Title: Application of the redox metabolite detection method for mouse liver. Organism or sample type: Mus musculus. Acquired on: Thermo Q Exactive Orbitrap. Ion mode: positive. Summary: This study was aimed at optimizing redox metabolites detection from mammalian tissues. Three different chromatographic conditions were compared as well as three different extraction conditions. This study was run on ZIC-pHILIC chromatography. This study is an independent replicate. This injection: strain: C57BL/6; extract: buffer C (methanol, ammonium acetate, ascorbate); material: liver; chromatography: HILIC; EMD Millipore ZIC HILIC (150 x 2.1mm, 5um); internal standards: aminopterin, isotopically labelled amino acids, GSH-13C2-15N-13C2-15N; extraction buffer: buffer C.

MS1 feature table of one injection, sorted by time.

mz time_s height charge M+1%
337.143 10 3.1e4 - -
898.780 11 4.0e4 - -
229.086 11 2.6e4 - -
80.049 13 3.7e4 - -
392.373 13 3.5e4 - -
280.162 13 3.0e4 - -
294.264 13 2.9e4 - -
384.310 16 3.7e4 - -
319.284 16 2.8e4 - -
87.044 16 2.4e4 - -
169.122 17 3.7e4 - -
200.201 17 3.0e4 - -
236.113 17 2.9e4 - -
629.554 17 2.7e4 - -
287.221 19 3.7e4 - -
173.154 19 3.4e4 - -
710.628 19 3.2e4 - -
351.330 19 3.0e4 - -
305.171 19 2.9e4 - -
208.118 19 2.6e4 - -
522.281 20 3.7e4 - -
338.341 20 2.9e4 - -
364.136 22 3.3e4 - -
333.300 22 2.7e4 - -
127.112 22 2.6e4 - -
150.112 23 4.1e4 - -
211.169 23 3.7e4 - -
185.092 23 3.1e4 - -
142.086 23 3.0e4 - -
201.233 25 3.2e4 - -
665.466 25 2.7e4 - -
131.118 26 3.2e4 - -
614.482 28 4.1e4 - -
860.767 28 3.3e4 - -
151.012 29 3.2e4 - -
432.238 31 3.5e4 - -
306.300 33 3.3e4 - -
322.910 33 2.9e4 - -
198.113 33 2.9e4 - -
293.195 33 2.6e4 - -
103.955 33 2.2e4 - -
167.107 34 4.5e4 - -
540.447 34 3.3e4 - -
280.162 34 3.1e4 - -
96.044 34 3.0e4 - -
183.102 37 2.6e4 - -
300.169 37 2.6e4 - -
336.105 37 2.4e4 - -
185.154 37 2.3e4 - -
74.114 39 9.7e4 - -
205.137 39 3.2e4 - -
273.253 39 3.1e4 - -
510.436 40 2.5e4 - -
436.399 40 2.2e4 - -
208.191 42 4.2e4 - -
480.234 42 3.6e4 - -
839.785 42 3.2e4 - -
109.101 42 2.9e4 - -
220.199 43 2.6e4 - -
185.092 43 2.6e4 - -
811.756 45 4.3e4 - -
400.254 45 3.9e4 - -
764.675 45 3.2e4 - -
898.780 45 2.9e4 - -
317.149 45 2.8e4 - -
332.005 45 2.7e4 - -
112.076 45 2.6e4 - -
332.999 45 2.6e4 - -
346.310 46 3.6e4 - -
489.304 46 3.5e4 - -
305.171 46 2.9e4 - -
847.756 46 2.5e4 - -
432.387 48 3.2e4 - -
226.097 48 3.2e4 - -
143.107 48 3.1e4 - -
741.678 48 3.0e4 - -
472.363 48 2.8e4 - -
154.086 48 2.7e4 - -
473.377 48 2.5e4 - -
807.725 48 2.3e4 - -
169.086 48 2.3e4 - -
752.513 49 4.0e4 - -
123.117 49 3.6e4 - -
473.343 49 3.2e4 - -
185.117 49 3.0e4 - -
522.281 49 2.9e4 - -
177.091 51 3.3e4 - -
520.485 51 3.2e4 - -
405.299 51 3.0e4 - -
175.133 51 2.9e4 - -
163.079 51 2.8e4 - -
165.113 51 2.8e4 - -
445.332 51 2.6e4 - -
450.369 51 2.2e4 - -
195.088 52 3.9e4 - -
710.628 52 3.6e4 - -
198.112 52 2.7e4 - -
74.094 54 2.1e5 - -
872.767 54 3.9e4 - -
617.480 54 2.8e4 - -
